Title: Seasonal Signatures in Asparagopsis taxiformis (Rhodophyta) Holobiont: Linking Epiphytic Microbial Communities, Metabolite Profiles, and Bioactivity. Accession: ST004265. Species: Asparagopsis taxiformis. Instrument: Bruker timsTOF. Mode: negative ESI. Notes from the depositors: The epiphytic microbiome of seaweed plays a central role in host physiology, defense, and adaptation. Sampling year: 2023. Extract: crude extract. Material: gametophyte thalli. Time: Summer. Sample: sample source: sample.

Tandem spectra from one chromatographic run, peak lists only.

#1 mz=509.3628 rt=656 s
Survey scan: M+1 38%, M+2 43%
large (over 33%): 363.1839; 463.2751.

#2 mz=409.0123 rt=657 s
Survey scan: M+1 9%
large (over 33%): 389.2549; 390.2589; 407.2654. medium (8 to 33%): 391.2600.

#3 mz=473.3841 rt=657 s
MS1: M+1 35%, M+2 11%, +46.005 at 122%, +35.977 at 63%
large (over 33%): 473.3859. medium (8 to 33%): 219.0907. small (up to 8%): 387.2775; 457.3556.

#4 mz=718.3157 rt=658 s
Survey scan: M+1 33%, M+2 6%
large (over 33%): 312.2915. medium (8 to 33%): 313.2943. small (up to 8%): 282.9816; 578.2684.

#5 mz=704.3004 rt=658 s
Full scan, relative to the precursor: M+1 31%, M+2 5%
large (over 33%): 312.2935; 642.5782; 643.5775. medium (8 to 33%): 145.1643; 313.2979; 409.0127; 413.2726; 511.5537; 640.4409; 641.5747; 642.5382; 644.5798. small (up to 8%): 139.0765; 313.2909; 466.3296; 579.2831.

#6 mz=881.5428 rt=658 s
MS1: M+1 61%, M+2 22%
large (over 33%): 301.2176. medium (8 to 33%): 126.9050; 302.2209; 537.3061. small (up to 8%): 253.0968; 303.2247; 347.2251; 538.3091; 821.5262.

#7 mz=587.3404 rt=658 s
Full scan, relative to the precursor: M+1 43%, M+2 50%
large (over 33%): 310.2410; 533.3546; 534.3541. medium (8 to 33%): 112.9863; 255.2367; 256.2371; 569.2318.

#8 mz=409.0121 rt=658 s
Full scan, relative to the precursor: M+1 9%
large (over 33%): 389.2523; 390.2563; 407.2670.

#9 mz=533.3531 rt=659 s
large (over 33%): 473.3855. medium (8 to 33%): 474.3888; 475.3867. small (up to 8%): 533.3525.

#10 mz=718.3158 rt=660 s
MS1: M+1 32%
large (over 33%): 312.2913. medium (8 to 33%): 313.2952. small (up to 8%): 578.2673.

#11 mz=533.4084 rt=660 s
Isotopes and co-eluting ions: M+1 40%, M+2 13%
large (over 33%): 473.3859; 474.3891. small (up to 8%): 475.3867.

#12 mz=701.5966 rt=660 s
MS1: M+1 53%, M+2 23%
large (over 33%): 641.5726; 642.5776. medium (8 to 33%): 312.2924; 643.5784. small (up to 8%): 312.2770; 476.2744; 571.1780; 641.6082.

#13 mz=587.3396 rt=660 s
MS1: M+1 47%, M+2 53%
large (over 33%): 255.2326; 256.2367; 310.2370; 533.3297; 533.3508; 534.3543.

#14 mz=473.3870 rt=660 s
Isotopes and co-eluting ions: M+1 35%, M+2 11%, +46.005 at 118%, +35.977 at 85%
large (over 33%): 473.3857. medium (8 to 33%): 219.0896; 457.3534. small (up to 8%): 379.1781.

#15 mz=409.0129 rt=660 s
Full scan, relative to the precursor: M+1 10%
large (over 33%): 389.2534; 390.2599.

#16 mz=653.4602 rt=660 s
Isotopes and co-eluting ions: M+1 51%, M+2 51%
large (over 33%): 118.9906; 312.2928; 484.3004. medium (8 to 33%): 171.1072; 189.0153; 485.3101.

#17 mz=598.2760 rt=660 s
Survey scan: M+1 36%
large (over 33%): 533.3515; 534.3552. medium (8 to 33%): 535.3522; 536.3475; 539.2596.

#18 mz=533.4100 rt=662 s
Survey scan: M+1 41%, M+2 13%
large (over 33%): 473.3854; 474.3890. small (up to 8%): 126.9057; 475.3864.

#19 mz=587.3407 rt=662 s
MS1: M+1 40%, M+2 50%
large (over 33%): 533.3529; 534.3550. medium (8 to 33%): 112.9860; 255.2356; 310.2400; 552.4709.

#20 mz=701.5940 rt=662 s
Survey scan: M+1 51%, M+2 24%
large (over 33%): 641.5735; 642.5758. medium (8 to 33%): 312.2920; 643.5781. small (up to 8%): 371.3013.

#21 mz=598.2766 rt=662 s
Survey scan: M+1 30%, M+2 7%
large (over 33%): 533.3535; 534.3550. medium (8 to 33%): 535.3489. small (up to 8%): 126.9050; 213.1497; 282.9811; 533.3833.

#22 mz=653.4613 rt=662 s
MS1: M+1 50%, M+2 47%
large (over 33%): 118.9921; 162.9821; 312.2911. medium (8 to 33%): 112.9824; 295.2610; 484.3034; 485.3103; 617.4810.

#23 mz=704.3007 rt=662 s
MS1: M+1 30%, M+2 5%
large (over 33%): 312.2921; 642.5743; 643.5739. medium (8 to 33%): 221.1549; 310.2139; 313.2960; 553.6135; 598.2756; 641.5688; 644.5714; 644.6317. small (up to 8%): 643.9243.

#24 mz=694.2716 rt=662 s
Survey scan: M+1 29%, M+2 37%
large (over 33%): 126.9046; 329.2884; 354.2225; 531.3693.

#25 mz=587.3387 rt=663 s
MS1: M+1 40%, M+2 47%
large (over 33%): 533.3496; 534.3558; 535.3498. medium (8 to 33%): 112.0041; 112.9864; 255.2347; 503.4560.

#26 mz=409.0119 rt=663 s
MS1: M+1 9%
large (over 33%): 389.2530; 391.2624.

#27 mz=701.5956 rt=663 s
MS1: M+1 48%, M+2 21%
large (over 33%): 641.5736; 642.5760. medium (8 to 33%): 312.2922. small (up to 8%): 111.0093; 156.9203; 456.2606; 558.9614; 643.5726.

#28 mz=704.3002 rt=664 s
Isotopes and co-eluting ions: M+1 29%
large (over 33%): 312.2925; 642.5765; 643.5786. medium (8 to 33%): 229.1401; 313.2932; 641.5812; 644.5753. small (up to 8%): 227.2051; 373.3046; 408.2537.

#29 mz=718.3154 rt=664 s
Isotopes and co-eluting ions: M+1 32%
large (over 33%): 312.2917. medium (8 to 33%): 313.2958. small (up to 8%): 578.2716.

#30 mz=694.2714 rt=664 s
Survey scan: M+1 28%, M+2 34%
large (over 33%): 216.8337; 253.2177.

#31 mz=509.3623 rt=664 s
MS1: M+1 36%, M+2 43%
large (over 33%): 433.2655.

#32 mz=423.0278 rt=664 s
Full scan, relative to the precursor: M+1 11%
large (over 33%): 423.4126.

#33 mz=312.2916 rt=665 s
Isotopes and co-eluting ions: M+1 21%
large (over 33%): 264.2693; 312.2945. medium (8 to 33%): 221.0669; 266.2875; 267.2874.

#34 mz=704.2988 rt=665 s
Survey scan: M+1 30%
large (over 33%): 312.2920; 642.5748; 643.5742. medium (8 to 33%): 281.2477; 313.2954; 641.5782; 644.5781; 702.5097. small (up to 8%): 645.5825.

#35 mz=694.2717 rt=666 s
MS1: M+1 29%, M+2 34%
large (over 33%): 227.2023; 692.3973.

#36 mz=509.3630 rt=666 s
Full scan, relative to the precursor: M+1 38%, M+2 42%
large (over 33%): 171.1407.

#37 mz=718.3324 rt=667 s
large (over 33%): 312.2915. medium (8 to 33%): 313.2943. small (up to 8%): 578.2703.

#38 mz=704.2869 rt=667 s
large (over 33%): 312.2903; 642.5755; 643.5725. medium (8 to 33%): 300.2556; 313.2911; 488.8484; 641.5768; 644.5179; 644.5643; 644.5753; 645.5823. small (up to 8%): 126.9061; 642.5231.

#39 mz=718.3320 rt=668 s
large (over 33%): 312.2916. medium (8 to 33%): 313.2943. small (up to 8%): 578.2722; 598.2734.

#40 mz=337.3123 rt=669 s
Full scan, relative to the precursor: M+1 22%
large (over 33%): 337.3106.

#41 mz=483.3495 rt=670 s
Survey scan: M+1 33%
large (over 33%): 185.0621.

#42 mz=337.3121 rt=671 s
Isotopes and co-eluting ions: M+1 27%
large (over 33%): 337.3124.

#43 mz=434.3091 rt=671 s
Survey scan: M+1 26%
large (over 33%): 139.0226; 312.2903; 337.3101; 338.3049.

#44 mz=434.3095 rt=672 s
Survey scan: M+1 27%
large (over 33%): 312.2928; 337.3096.

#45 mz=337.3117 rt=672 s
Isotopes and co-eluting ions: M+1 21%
large (over 33%): 337.3121.

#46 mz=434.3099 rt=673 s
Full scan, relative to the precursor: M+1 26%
large (over 33%): 139.0208; 312.2875; 337.3095.

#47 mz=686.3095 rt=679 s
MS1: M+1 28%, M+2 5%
large (over 33%): 134.8962; 641.5715; 642.5767. medium (8 to 33%): 312.2866.

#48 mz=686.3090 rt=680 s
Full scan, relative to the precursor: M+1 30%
large (over 33%): 641.5755; 642.5791.

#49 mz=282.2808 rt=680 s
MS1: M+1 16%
large (over 33%): 281.2482; 282.2810.

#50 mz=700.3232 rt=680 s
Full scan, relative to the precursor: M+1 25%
large (over 33%): 641.5739. medium (8 to 33%): 126.9060; 312.2890; 642.5771. small (up to 8%): 312.3182; 313.2930.

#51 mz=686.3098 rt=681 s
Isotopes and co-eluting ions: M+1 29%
large (over 33%): 641.5730; 642.5713.
